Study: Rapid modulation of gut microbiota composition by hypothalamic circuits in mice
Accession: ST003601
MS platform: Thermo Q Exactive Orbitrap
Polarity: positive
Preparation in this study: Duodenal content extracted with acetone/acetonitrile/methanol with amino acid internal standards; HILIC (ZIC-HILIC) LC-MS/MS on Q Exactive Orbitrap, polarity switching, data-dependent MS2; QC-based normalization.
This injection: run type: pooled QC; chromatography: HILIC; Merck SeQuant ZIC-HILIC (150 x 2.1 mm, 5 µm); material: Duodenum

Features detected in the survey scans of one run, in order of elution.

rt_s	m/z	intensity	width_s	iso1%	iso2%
816	782.5666	6.1e4	19	-	-
819	163.0713	6.6e5	13	-	-
819	387.2709	6.0e5	10	-	-
819	368.2288	5.2e5	13	-	-
819	138.0580	2.3e5	19	-	-
822	269.1604	1.6e6	13	-	-
822	140.0817	1.6e6	10	-	-
822	122.0963	1.5e6	13	-	-
822	144.0654	1.5e6	10	-	-
822	143.0815	1.5e6	10	-	-
822	113.0709	1.5e6	10	4	-
822	275.1345	1.4e6	13	-	-
822	127.0866	1.4e6	10	-	-
822	115.0866	1.4e6	13	-	-
822	117.0658	1.3e6	10	-	-
822	126.0550	1.3e6	10	-	-
822	79.0431	1.3e6	13	-	-
822	92.1102	1.3e6	26	-	-
822	203.1389	1.2e6	13	-	-
822	144.1019	1.2e6	10	-	-
822	112.0505	1.2e6	10	-	-
822	128.0818	1.2e6	10	-	-
822	126.0661	1.2e6	10	-	-
822	102.0550	1.2e6	19	-	-
822	129.1046	1.1e6	16	-	-
822	103.0865	1.1e6	13	-	-
822	125.0709	1.1e6	13	-	-
822	161.0920	1.1e6	10	-	-
822	189.1232	1.1e6	16	-	-
822	157.0971	1.1e6	13	-	-
822	148.0603	1.0e6	13	-	-
822	110.0270	9.7e5	10	-	-
822	145.0971	8.7e5	13	-	-
822	121.0811	8.7e5	10	-	-
822	154.0973	8.3e5	10	-	-
822	88.1120	8.3e5	16	-	-
822	147.0762	8.3e5	22	-	-
822	129.1022	8.2e5	13	-	-
822	123.0968	8.1e5	10	-	-
822	520.5087	8.0e5	16	45	-
